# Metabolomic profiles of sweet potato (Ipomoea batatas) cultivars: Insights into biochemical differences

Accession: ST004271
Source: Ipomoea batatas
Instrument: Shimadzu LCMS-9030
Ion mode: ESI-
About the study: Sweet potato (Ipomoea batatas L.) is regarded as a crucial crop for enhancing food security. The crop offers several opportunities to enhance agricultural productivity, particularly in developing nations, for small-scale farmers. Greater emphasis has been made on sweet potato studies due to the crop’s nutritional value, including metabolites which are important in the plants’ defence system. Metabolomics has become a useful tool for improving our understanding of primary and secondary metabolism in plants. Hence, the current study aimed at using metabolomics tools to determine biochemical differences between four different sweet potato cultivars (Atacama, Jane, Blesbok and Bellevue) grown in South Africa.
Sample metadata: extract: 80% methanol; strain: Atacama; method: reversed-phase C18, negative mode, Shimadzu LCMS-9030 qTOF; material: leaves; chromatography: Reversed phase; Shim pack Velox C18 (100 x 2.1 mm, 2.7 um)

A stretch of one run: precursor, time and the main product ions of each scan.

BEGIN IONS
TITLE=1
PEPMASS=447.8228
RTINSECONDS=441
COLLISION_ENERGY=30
279.233 24
280.237 100
END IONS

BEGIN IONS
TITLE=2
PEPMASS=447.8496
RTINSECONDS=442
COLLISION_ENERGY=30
279.233 22
280.237 100
END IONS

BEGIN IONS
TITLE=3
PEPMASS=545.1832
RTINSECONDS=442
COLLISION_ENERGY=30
162.911 4
279.233 100
447.252 5
END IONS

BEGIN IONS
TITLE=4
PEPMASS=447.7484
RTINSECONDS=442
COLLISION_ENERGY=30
279.233 39
280.237 100
END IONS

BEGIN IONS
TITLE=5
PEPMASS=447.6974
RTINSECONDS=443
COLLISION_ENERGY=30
279.233 100
280.237 42
END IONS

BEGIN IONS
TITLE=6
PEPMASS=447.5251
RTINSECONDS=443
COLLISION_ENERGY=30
279.233 100
END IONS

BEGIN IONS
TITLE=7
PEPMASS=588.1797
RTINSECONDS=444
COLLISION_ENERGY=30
116.928 12
117.929 13
177.912 31
205.944 25
206.915 27
235.953 8
249.934 31
279.945 47
350.238 100
441.151 8
END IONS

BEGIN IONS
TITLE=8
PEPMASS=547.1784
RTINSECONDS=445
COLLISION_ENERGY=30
164.905 77
178.885 57
193.907 81
194.915 65
210.911 25
249.935 22
250.942 22
266.937 30
379.286 100
547.179 41
END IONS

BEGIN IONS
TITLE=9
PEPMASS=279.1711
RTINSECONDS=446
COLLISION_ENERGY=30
238.859 100
END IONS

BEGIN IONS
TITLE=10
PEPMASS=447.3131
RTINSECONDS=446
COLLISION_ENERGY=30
167.011 4
279.233 100
END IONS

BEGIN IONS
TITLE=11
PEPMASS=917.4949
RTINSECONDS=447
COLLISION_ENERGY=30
279.234 53
421.242 4
447.252 100
917.494 53
END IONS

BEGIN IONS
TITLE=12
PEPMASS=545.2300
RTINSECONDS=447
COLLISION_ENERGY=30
162.910 3
167.011 4
185.022 4
279.233 100
447.253 7
END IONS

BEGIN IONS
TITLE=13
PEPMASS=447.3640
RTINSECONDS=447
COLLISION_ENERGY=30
167.011 4
279.233 100
END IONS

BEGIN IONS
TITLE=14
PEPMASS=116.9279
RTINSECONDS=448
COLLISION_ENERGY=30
100.924 100
END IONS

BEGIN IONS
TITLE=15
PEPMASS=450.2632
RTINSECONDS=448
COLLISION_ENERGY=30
279.235 44
280.236 100
281.240 47
282.243 91
END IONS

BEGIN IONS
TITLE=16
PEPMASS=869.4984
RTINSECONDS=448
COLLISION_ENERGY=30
185.023 34
253.218 17
279.233 49
421.237 53
447.253 100
END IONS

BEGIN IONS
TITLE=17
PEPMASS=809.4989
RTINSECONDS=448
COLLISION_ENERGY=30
339.202 100
END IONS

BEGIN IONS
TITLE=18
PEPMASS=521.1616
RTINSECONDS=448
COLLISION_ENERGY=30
164.905 100
164.996 15
178.884 28
178.920 19
193.908 66
194.915 50
249.935 18
250.942 44
266.938 16
521.169 17
END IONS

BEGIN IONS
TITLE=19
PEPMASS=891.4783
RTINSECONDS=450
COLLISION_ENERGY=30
185.023 19
253.218 14
279.233 39
421.236 58
447.253 100
891.478 52
END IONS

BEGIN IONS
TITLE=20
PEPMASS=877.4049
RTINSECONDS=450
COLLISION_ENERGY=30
173.046 41
179.036 6
541.319 19
678.945 6
715.372 100
716.093 6
877.406 12
END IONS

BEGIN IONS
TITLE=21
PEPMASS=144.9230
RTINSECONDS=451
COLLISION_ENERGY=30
100.933 100
END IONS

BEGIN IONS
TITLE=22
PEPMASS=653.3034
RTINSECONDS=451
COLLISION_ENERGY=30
285.129 5
653.303 100
END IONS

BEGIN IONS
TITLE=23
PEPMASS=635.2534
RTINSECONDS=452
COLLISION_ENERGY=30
279.227 16
279.237 12
473.195 20
490.203 37
505.223 30
559.234 29
575.231 46
576.238 26
603.226 20
635.253 100
END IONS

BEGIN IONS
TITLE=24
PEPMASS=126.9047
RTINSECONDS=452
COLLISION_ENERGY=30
126.905 100
END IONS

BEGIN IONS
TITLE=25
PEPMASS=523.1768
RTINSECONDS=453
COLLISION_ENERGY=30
164.903 91
178.883 100
193.909 92
194.916 57
252.924 25
252.938 37
255.234 57
523.180 68
END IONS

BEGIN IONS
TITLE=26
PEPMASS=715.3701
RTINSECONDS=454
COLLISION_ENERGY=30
173.046 100
541.316 11
715.374 10
END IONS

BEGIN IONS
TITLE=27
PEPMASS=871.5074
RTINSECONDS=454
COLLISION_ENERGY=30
255.234 44
279.235 27
423.252 64
447.253 100
END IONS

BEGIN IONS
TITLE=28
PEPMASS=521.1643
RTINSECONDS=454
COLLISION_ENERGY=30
164.905 24
193.908 12
194.918 10
255.233 100
END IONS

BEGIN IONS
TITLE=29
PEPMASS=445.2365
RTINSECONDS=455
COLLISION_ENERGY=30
277.218 100
END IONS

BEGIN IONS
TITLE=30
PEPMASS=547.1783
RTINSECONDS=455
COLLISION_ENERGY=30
164.904 15
178.924 11
193.909 13
229.022 7
256.006 5
379.286 100
547.179 16
END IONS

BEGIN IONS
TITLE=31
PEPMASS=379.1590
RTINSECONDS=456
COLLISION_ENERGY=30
100.933 20
116.927 100
193.478 10
END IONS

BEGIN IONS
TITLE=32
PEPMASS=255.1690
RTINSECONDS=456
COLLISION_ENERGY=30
206.037 100
END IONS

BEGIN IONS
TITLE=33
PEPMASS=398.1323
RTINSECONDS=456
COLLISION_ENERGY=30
118.899 100
119.909 46
135.901 64
END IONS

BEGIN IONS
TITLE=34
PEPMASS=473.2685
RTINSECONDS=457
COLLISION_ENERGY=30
185.023 6
257.794 6
302.935 5
305.249 100
END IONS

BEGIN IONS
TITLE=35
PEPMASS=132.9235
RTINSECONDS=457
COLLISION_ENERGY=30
100.932 100
END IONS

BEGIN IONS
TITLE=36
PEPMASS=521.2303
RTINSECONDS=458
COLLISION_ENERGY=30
255.233 100
END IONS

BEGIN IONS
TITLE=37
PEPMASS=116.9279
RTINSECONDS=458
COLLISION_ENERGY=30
100.924 100
END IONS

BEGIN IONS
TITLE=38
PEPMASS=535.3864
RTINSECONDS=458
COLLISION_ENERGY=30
228.788 100
END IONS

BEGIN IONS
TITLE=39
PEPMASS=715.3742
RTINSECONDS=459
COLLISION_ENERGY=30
173.046 100
253.219 12
325.157 5
715.374 43
END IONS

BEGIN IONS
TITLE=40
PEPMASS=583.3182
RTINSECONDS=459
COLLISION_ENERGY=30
225.007 14
447.247 9
583.316 100
END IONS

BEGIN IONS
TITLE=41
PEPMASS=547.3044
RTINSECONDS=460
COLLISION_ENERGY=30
379.285 100
END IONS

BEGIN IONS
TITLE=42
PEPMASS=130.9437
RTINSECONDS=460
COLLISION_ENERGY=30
100.932 100
END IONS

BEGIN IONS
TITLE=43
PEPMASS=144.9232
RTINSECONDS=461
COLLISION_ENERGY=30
100.933 100
116.927 12
END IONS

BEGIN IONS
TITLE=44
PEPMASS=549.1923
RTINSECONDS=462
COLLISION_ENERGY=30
164.905 72
178.886 82
194.915 68
249.931 28
549.192 100
END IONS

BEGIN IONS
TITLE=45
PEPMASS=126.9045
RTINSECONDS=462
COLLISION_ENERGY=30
126.905 100
END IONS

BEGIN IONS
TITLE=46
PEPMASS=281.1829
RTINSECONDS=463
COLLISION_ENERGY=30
112.987 100
END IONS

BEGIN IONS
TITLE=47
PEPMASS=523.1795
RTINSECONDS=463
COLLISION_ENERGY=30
164.904 76
178.885 39
178.921 54
193.908 100
194.915 94
END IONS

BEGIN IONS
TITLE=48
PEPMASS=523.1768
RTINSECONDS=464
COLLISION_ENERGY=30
164.903 100
193.908 70
194.915 57
337.521 22
END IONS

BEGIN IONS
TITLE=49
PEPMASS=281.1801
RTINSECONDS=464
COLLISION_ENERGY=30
165.676 100
END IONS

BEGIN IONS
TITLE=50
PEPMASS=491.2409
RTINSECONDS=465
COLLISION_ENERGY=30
255.234 100
END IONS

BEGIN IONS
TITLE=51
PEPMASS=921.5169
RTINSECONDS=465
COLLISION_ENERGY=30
281.250 68
449.269 100
566.861 7
921.511 73
END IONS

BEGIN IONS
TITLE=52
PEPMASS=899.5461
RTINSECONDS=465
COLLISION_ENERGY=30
281.248 63
449.268 100
END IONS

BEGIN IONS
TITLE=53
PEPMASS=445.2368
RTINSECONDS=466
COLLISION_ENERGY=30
277.218 100
END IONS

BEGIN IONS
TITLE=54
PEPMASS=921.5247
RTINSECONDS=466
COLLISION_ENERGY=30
281.248 73
449.270 100
921.523 85
END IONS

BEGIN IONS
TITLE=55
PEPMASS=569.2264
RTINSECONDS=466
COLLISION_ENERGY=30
281.248 100
END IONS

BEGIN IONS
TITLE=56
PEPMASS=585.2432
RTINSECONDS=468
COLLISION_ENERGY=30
167.380 7
281.249 100
449.265 39
END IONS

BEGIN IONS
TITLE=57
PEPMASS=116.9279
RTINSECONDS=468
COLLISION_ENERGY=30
100.925 100
END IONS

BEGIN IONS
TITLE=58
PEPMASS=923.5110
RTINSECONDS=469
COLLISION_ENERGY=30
923.510 100
END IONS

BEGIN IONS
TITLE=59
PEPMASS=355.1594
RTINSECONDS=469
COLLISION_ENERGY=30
116.928 100
155.919 9
END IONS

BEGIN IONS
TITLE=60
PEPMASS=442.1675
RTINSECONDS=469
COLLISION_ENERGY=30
309.189 77
353.181 100
END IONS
